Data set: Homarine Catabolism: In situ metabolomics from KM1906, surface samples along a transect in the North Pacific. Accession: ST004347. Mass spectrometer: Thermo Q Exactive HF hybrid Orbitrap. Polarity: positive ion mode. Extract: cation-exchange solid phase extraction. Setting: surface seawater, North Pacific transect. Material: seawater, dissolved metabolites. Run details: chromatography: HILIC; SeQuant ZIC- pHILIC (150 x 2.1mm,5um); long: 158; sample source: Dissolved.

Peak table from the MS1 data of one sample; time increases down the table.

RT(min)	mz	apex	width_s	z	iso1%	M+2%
9.05	118.050	2.4e4	22	-	-	-
9.05	413.053	2.2e4	24	-	-	-
9.05	188.129	1.6e4	77	-	-	-
9.05	106.066	1.6e4	16	-	-	-
9.06	183.965	6.8e4	18	-	-	-
9.06	127.051	5.6e4	18	-	-	-
9.06	316.189	3.0e4	43	-	-	-
9.06	151.097	1.8e4	40	-	-	-
9.06	85.052	1.7e4	13	-	-	-
9.08	195.121	4.2e4	24	-	-	-
9.08	194.103	2.7e4	27	-	-	-
9.08	227.332	1.9e4	15	-	-	-
9.10	334.945	1.9e4	13	-	-	-
9.10	243.207	1.9e4	9	-	-	-
9.10	288.014	1.8e4	38	-	-	-
9.10	315.921	1.8e4	28	-	-	-
9.10	120.973	1.7e4	11	-	-	-
9.10	114.067	1.7e4	49	-	-	-
9.11	100.040	5.7e4	18	-	-	-
9.11	280.900	2.3e4	22	-	-	-
9.11	160.035	1.9e4	13	-	-	-
9.11	106.075	1.8e4	64	-	-	-
9.11	186.944	1.7e4	21	-	-	-
9.11	148.087	1.6e4	21	-	-	-
9.11	708.513	1.5e4	6	-	-	-
9.13	117.074	7.8e4	17	-	-	-
9.13	137.984	6.2e4	35	-	-	-
9.13	168.946	6.0e4	31	-	-	-
9.13	203.956	2.9e4	35	-	-	-
9.13	357.099	2.0e4	43	-	-	-
9.13	205.948	1.8e4	8	-	-	-
9.13	187.145	1.6e4	12	-	-	-
9.14	288.290	2.3e4	34	-	-	-
9.14	154.087	1.5e4	37	-	-	-
9.16	402.885	2.4e4	21	-	-	-
9.16	213.094	1.7e4	9	-	-	-
9.16	366.052	1.7e4	8	-	-	-
9.18	120.096	2.9e4	19	-	-	-
9.18	96.958	2.9e4	37	-	-	-
9.19	76.104	7.6e4	16	-	-	-
9.19	234.918	5.6e4	29	-	-	-
9.19	195.000	4.8e4	14	-	-	-
9.19	167.079	4.1e4	16	-	-	-
9.19	207.071	2.4e4	11	-	-	-
9.19	140.082	2.1e4	140	-	-	-
9.19	343.155	1.9e4	37	-	-	-
9.19	135.017	1.8e4	8	-	-	-
9.19	291.069	1.8e4	48	-	-	-
9.19	66.035	1.8e4	9	-	-	-
9.19	144.102	1.6e4	35	-	-	-
9.19	232.061	1.6e4	15	-	-	-
9.19	218.212	1.5e4	8	-	-	-
9.21	212.033	5.0e4	39	-	-	-
9.21	130.134	2.6e4	11	-	-	-
9.21	142.080	2.3e4	23	-	-	-
9.21	168.066	2.1e4	15	-	-	-
9.21	279.903	2.0e4	35	-	-	-
9.21	222.950	1.9e4	25	-	-	-
9.21	256.118	1.6e4	17	-	-	-
9.21	156.077	1.6e4	8	-	-	-
9.22	373.096	5.1e4	16	-	-	-
9.22	418.153	2.5e4	21	-	-	-
9.22	160.023	1.8e4	5	-	-	-
9.22	128.107	1.8e4	25	-	-	-
9.22	268.894	1.7e4	25	-	-	-
9.22	117.139	1.5e4	21	-	-	-
9.24	120.102	3.2e4	20	-	-	-
9.24	214.984	2.6e4	217	-	-	-
9.24	124.112	2.5e4	23	-	-	-
9.24	122.007	2.2e4	36	-	-	-
9.24	275.929	2.1e4	22	-	-	-
9.24	137.082	1.6e4	30	-	-	-
9.24	154.059	1.6e4	5	-	-	-
9.25	261.144	1.7e4	57	-	-	-
9.25	166.065	1.7e4	22	-	-	-
9.25	226.036	1.6e4	10	-	-	-
9.25	421.172	1.6e4	13	-	-	-
9.25	425.267	1.6e4	13	-	-	-
9.27	143.082	4.0e4	34	-	-	-
9.27	157.170	1.8e4	42	-	-	-
9.27	124.040	1.6e4	62	-	-	-
9.30	104.108	5.3e4	37	-	-	-
9.30	222.113	1.6e4	21	-	-	-
9.30	366.374	1.5e4	21	-	-	-
9.32	152.071	5.3e4	19	-	-	-
9.32	184.061	2.8e4	25	-	-	-
9.32	155.107	1.7e4	10	-	-	-
9.32	211.108	1.6e4	29	-	-	-
9.32	342.108	1.5e4	22	-	-	-
9.33	136.076	3.1e4	19	-	-	-
9.33	409.951	2.1e4	20	-	-	-
9.33	202.108	1.8e4	25	-	-	-
9.33	340.349	1.8e4	95	-	-	-
9.36	294.033	4.2e4	28	-	-	-
9.36	244.061	1.7e4	11	-	-	-
9.38	96.922	4.1e4	25	-	-	-
9.38	198.011	3.5e4	22	-	-	-
9.38	134.064	2.1e4	25	-	-	-
9.38	416.217	1.8e4	16	-	-	-
9.38	173.916	1.7e4	18	-	-	-
9.38	182.033	1.7e4	25	-	-	-
9.39	148.035	4.4e4	81	-	-	-
9.39	156.984	3.2e4	21	-	-	-
9.39	205.993	3.0e4	26	-	-	-
9.39	121.975	2.8e4	13	-	-	-
9.39	216.940	2.1e4	15	-	-	-
9.39	332.186	1.9e4	34	-	-	-
9.39	289.176	1.8e4	48	-	-	-
9.39	252.145	1.7e4	92	-	-	-
9.39	256.877	1.7e4	13	-	-	-
9.39	231.875	1.6e4	17	-	-	-
9.41	138.907	5.9e4	22	-	-	-
9.41	349.995	5.4e4	25	-	-	-
9.41	520.356	1.8e4	21	-	-	-
9.41	105.069	1.7e4	28	-	-	-
9.41	104.024	1.6e4	11	-	-	-
9.42	140.904	4.4e4	21	-	-	-
9.42	284.295	1.8e4	29	-	-	-
9.42	680.482	1.8e4	36	-	-	-
9.44	115.051	2.3e4	32	-	-	-
9.44	155.118	1.6e4	24	-	-	-
9.46	66.035	1.9e4	141	-	-	-
9.46	263.952	1.5e4	17	-	-	-
9.47	182.082	6.2e4	19	-	-	-
9.47	214.943	2.2e4	22	-	-	-
9.47	200.008	1.7e4	15	-	-	-
9.47	165.055	1.7e4	15	-	-	-
9.49	196.865	4.1e4	21	-	-	-
9.49	198.863	4.1e4	21	-	-	-
9.49	254.824	2.5e4	20	-	-	-
9.49	407.954	2.2e4	22	-	-	-
9.49	107.061	2.2e4	23	-	-	-
9.49	258.818	2.2e4	17	-	-	-
9.49	233.872	1.8e4	20	-	-	-
9.49	476.858	1.8e4	20	-	-	-
9.49	141.955	1.7e4	57	-	-	-
9.49	216.160	1.7e4	7	-	-	-
9.49	219.941	1.5e4	11	-	-	-
9.50	217.119	1.9e4	27	-	-	-
9.50	150.126	1.8e4	18	-	-	-
9.50	241.004	1.8e4	41	-	-	-
9.52	256.821	3.2e4	18	-	-	-
9.52	285.201	1.9e4	24	-	-	-
9.52	137.057	1.5e4	5	-	-	-
9.53	351.992	3.8e4	24	-	-	-
9.53	166.087	2.2e4	31	-	-	-
9.53	196.977	1.7e4	8	-	-	-
9.53	198.918	1.6e4	21	-	-	-
9.53	111.081	1.6e4	25	-	-	-
9.53	232.912	1.5e4	23	-	-	-
9.53	156.077	1.5e4	9	-	-	-
9.53	304.249	1.5e4	19	-	-	-
9.55	244.118	4.8e4	103	-	-	-
9.55	69.046	2.4e4	46	-	-	-
9.55	70.041	1.7e4	9	-	-	-
9.55	230.065	1.5e4	45	-	-	-
9.55	200.859	1.5e4	20	-	-	-
9.57	106.066	1.6e4	18	-	-	-
9.57	130.050	1.5e4	11	-	-	-
9.58	458.847	2.2e4	27	-	-	-
9.58	147.077	2.1e4	18	-	-	-
9.58	332.186	1.9e4	13	-	-	-
9.58	142.080	1.9e4	19	-	-	-
9.61	278.893	1.7e4	25	-	-	-
9.61	97.051	1.6e4	9	-	-	-
9.61	151.043	1.5e4	7	-	-	-
9.63	186.197	1.6e4	34	-	-	-
9.64	276.896	3.9e4	21	-	-	-
9.66	151.062	6.8e4	13	-	-	-
9.66	145.061	4.7e4	16	-	-	-
9.66	173.092	2.3e4	23	-	-	-
9.67	226.108	3.4e4	33	-	-	-
9.67	336.862	2.4e4	16	-	-	-
9.67	160.023	2.0e4	33	-	-	-
9.67	414.840	1.7e4	15	-	-	-
9.67	188.948	1.6e4	51	-	-	-
9.67	164.971	1.5e4	6	-	-	-
9.69	146.001	2.8e4	17	-	-	-
9.69	167.107	1.9e4	63	-	-	-
9.71	356.990	1.9e4	147	-	-	-
9.71	343.155	1.8e4	7	-	-	-
9.71	147.081	1.7e4	13	-	-	-
9.71	198.128	1.7e4	7	-	-	-
9.71	115.087	1.7e4	6	-	-	-
9.71	125.082	1.6e4	29	-	-	-
9.71	152.128	1.6e4	44	-	-	-
9.72	200.969	2.7e4	177	-	-	-
9.72	227.337	2.1e4	37	-	-	-
9.72	124.041	1.7e4	30	-	-	-
9.72	106.075	1.5e4	73	-	-	-
9.74	187.144	5.0e4	18	-	-	-
9.74	183.161	3.1e4	83	-	-	-
9.74	190.954	1.7e4	14	-	-	-
9.74	186.912	1.6e4	9	-	-	-
9.75	340.349	1.8e4	121	-	-	-
9.75	116.127	1.7e4	13	-	-	-
9.75	357.881	1.6e4	6	-	-	-
9.78	212.033	4.3e4	61	-	-	-
9.78	213.094	2.3e4	50	-	-	-
9.78	384.359	2.1e4	20	-	-	-
